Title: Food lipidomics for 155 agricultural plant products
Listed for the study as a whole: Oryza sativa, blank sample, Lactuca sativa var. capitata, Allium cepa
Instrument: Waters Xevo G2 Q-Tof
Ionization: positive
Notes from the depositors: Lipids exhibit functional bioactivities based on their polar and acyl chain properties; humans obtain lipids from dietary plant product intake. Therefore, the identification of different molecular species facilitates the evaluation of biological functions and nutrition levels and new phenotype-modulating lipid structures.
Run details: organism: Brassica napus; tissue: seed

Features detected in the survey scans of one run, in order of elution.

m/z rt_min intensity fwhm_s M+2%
1010.9063 12.14 5.6e2 2 -
422.3263 12.14 4.3e2 7 -
1015.9288 12.14 7.5e2 8 -
1073.0121 12.14 7.4e2 3 -
1073.9505 12.14 5.3e2 2 -
810.7550 12.14 5.2e2 2 -
152.0691 12.14 4.6e2 3 -
279.1598 12.15 1.3e3 5 -
444.4052 12.15 1.2e3 2 -
1012.9313 12.15 8.3e2 4 -
125.9291 12.15 7.2e2 1 -
450.3444 12.15 5.8e2 2 -
1035.9363 12.15 4.8e2 2 -
433.2937 12.15 4.4e2 4 -
166.9551 12.15 4.0e2 3 -
209.0782 12.15 3.4e2 4 -
1043.9841 12.15 1.8e3 2 -
149.0233 12.15 1.6e3 23 -
1111.0224 12.15 7.0e2 3 -
421.3246 12.15 6.8e2 2 -
267.1508 12.15 5.1e2 3 -
450.3605 12.15 4.2e2 1 -
850.7926 12.16 8.2e2 2 -
822.7525 12.16 5.3e2 11 -
163.1339 12.16 4.1e2 5 -
1005.9757 12.16 3.5e2 2 -
237.1696 12.16 7.2e2 8 -
1013.9381 12.16 6.7e2 2 -
252.1913 12.16 5.2e2 2 -
393.3016 12.16 3.8e2 2 -
418.2327 12.17 1.1e3 2 -
195.1275 12.17 7.2e2 2 -
433.3356 12.17 7.0e2 4 -
171.1309 12.17 5.7e2 3 -
444.3837 12.17 5.2e2 2 -
986.8973 12.17 4.1e2 5 -
1043.9513 12.17 1.1e3 4 -
114.0911 12.17 8.9e2 4 -
309.2288 12.17 7.3e2 2 -
164.9574 12.17 4.7e2 8 -
205.0860 12.17 4.7e2 1 -
836.7859 12.17 3.5e2 2 -
1015.9596 12.17 8.0e2 2 -
900.7897 12.17 4.3e2 2 -
441.2977 12.17 4.3e2 2 -
244.1932 12.17 3.9e2 2 -
808.7284 12.17 3.8e2 2 -
103.1118 12.18 1.4e3 8 -
226.1756 12.18 4.5e2 5 -
796.7476 12.18 4.2e2 6 -
1084.0014 12.18 4.1e2 2 -
820.7347 12.18 1.0e3 2 -
119.0917 12.18 5.2e2 2 -
810.7433 12.18 3.7e2 3 -
1082.9936 12.18 3.5e2 2 -
171.1488 12.19 1.4e3 24 -
267.1459 12.19 6.3e2 2 -
1015.9266 12.19 4.8e2 1 -
1111.0015 12.19 4.8e2 4 -
1013.9205 12.19 4.7e2 2 -
478.3760 12.19 3.9e2 3 -
902.8110 12.19 3.5e2 3 -
228.1954 12.19 1.8e3 27 -
279.1561 12.19 1.2e3 2 -
315.2482 12.19 4.8e2 2 -
836.7565 12.19 4.1e2 3 -
517.3008 12.19 3.7e2 3 -
179.1304 12.19 3.3e2 2 -
195.1213 12.20 9.0e2 4 -
1032.9604 12.20 7.6e2 3 -
986.9143 12.20 3.8e2 3 -
416.3737 12.20 3.8e2 5 -
102.0902 12.20 7.5e2 2 -
477.3690 12.20 7.1e2 6 -
421.3317 12.20 5.7e2 3 -
167.0378 12.20 4.6e2 2 -
127.1096 12.20 4.5e2 4 -
139.0427 12.20 4.0e2 2 -
198.1480 12.20 4.0e2 2 -
1074.9427 12.20 3.4e2 4 -
166.9555 12.21 5.5e2 2 -
135.1039 12.21 3.7e2 2 -
142.1220 12.21 3.5e2 2 -
309.2232 12.21 1.0e3 2 -
822.7335 12.21 8.4e2 2 -
794.7091 12.21 4.9e2 2 -
327.0742 12.21 4.9e2 1 -
163.1302 12.21 3.5e2 2 -
371.3118 12.21 1.1e3 2 -
449.3309 12.21 1.1e3 4 -
1074.0090 12.21 4.3e2 3 -
1083.0164 12.21 4.1e2 3 -
441.2886 12.21 4.0e2 2 -
849.7499 12.21 3.7e2 2 -
130.1087 12.21 3.3e2 2 -
115.0786 12.22 8.0e2 1 -
1015.9410 12.22 6.4e2 4 -
328.2563 12.22 3.4e2 2 -
107.0658 12.22 3.4e2 2 -
279.1601 12.22 1.2e3 2 -
1031.9804 12.22 8.4e2 3 -
151.0968 12.23 1.3e3 21 -
103.1149 12.23 6.6e2 2 -
237.1669 12.23 5.5e2 2 -
117.0922 12.23 5.4e2 4 -
1016.9468 12.23 6.4e2 3 -
207.1591 12.23 5.8e2 2 -
293.1687 12.23 5.2e2 2 -
1083.9761 12.23 4.4e2 2 -
139.0466 12.23 4.2e2 2 -
130.0495 12.23 3.9e2 7 -
371.3149 12.24 1.1e3 9 -
810.7509 12.24 5.4e2 3 -
504.3200 12.24 4.2e2 3 -
384.3362 12.24 3.8e2 2 -
199.1704 12.24 7.6e2 2 -
384.3519 12.24 5.2e2 2 -
327.0791 12.24 3.4e2 3 -
824.7824 12.24 7.9e2 1 -
823.7688 12.24 4.7e2 2 -
794.7229 12.24 3.8e2 3 -
1059.0015 12.25 8.4e2 6 -
207.1543 12.25 7.0e2 2 -
400.3479 12.25 5.4e2 3 -
1010.8996 12.25 5.2e2 1 -
195.1179 12.25 4.6e2 3 -
193.1425 12.25 1.1e3 7 -
1042.9685 12.25 7.8e2 4 -
111.0917 12.25 6.2e2 2 -
850.7803 12.25 5.1e2 2 -
182.1921 12.25 3.7e2 2 -
808.7192 12.26 5.7e2 3 -
229.1990 12.26 4.6e2 5 -
142.9401 12.26 3.3e2 6 -
1057.9747 12.26 1.7e3 8 -
1084.0130 12.26 7.8e2 3 -
1113.0183 12.26 6.2e2 3 -
158.1543 12.26 4.4e2 2 -
1011.9157 12.27 5.7e2 2 -
1098.0040 12.27 4.0e2 2 -
1014.9212 12.27 9.3e2 5 -
444.3953 12.27 6.1e2 6 -
187.1284 12.27 3.7e2 2 -
267.1394 12.27 3.5e2 5 -
414.2661 12.27 3.3e2 2 -
848.7448 12.27 6.9e2 5 -
167.0328 12.27 6.3e2 13 -
822.7545 12.27 4.9e2 6 -
441.2974 12.27 4.8e2 4 -
421.3131 12.27 3.8e2 5 -
782.7096 12.27 3.6e2 4 -
244.1845 12.27 3.3e2 2 -
198.1622 12.28 5.9e2 3 -
418.2530 12.28 5.1e2 8 -
328.2696 12.28 4.2e2 5 -
450.3396 12.28 3.9e2 5 -
171.1480 12.29 1.2e3 5 -
1085.0221 12.29 4.3e2 4 -
1091.9411 12.29 4.1e2 5 -
114.0952 12.31 5.4e2 9 -
226.1832 12.31 4.7e2 3 -
450.3263 12.31 3.9e2 6 -
227.1268 12.31 3.7e2 3 -
1076.9341 12.32 7.8e2 4 -
293.1835 12.32 5.7e2 4 -
405.2774 12.32 4.4e2 4 -
130.0474 12.32 3.7e2 7 -
418.2366 12.32 3.2e2 6 -
195.1191 12.33 7.6e2 4 -
338.3417 12.33 7.6e2 17 -
428.3713 12.33 6.0e2 8 -
1112.0346 12.34 1.9e3 5 -
384.3415 12.34 9.7e2 6 -
237.1665 12.34 9.4e2 5 -
441.2711 12.34 4.1e2 5 -
1013.9094 12.34 3.3e2 11 -
1187.0822 12.35 4.2e2 8 -
1077.9615 12.35 3.8e2 11 -
251.1867 12.35 1.6e3 13 -
1074.9923 12.35 7.7e2 9 -
433.3336 12.35 4.8e2 13 -
163.1354 12.35 4.1e2 6 -
1075.9471 12.37 1.5e3 5 -
1076.9720 12.37 8.9e2 10 -
1115.0258 12.37 6.3e2 6 -
142.1240 12.37 4.8e2 7 -
393.2886 12.37 4.5e2 4 -
428.3849 12.37 3.6e2 4 -
279.1606 12.38 1.2e3 10 -
517.2927 12.38 4.3e2 13 -
371.3158 12.40 1.1e3 5 -
1114.0451 12.40 9.1e2 11 -
1070.8507 12.40 7.9e2 2 -
782.7042 12.40 3.6e2 7 -
252.1926 12.40 3.2e2 4 -
449.3555 12.42 1.0e3 4 -
1060.9871 12.42 5.9e2 9 -
156.1135 12.42 5.2e2 15 -
193.1469 12.44 1.5e3 13 -
1073.9893 12.44 1.1e3 6 -
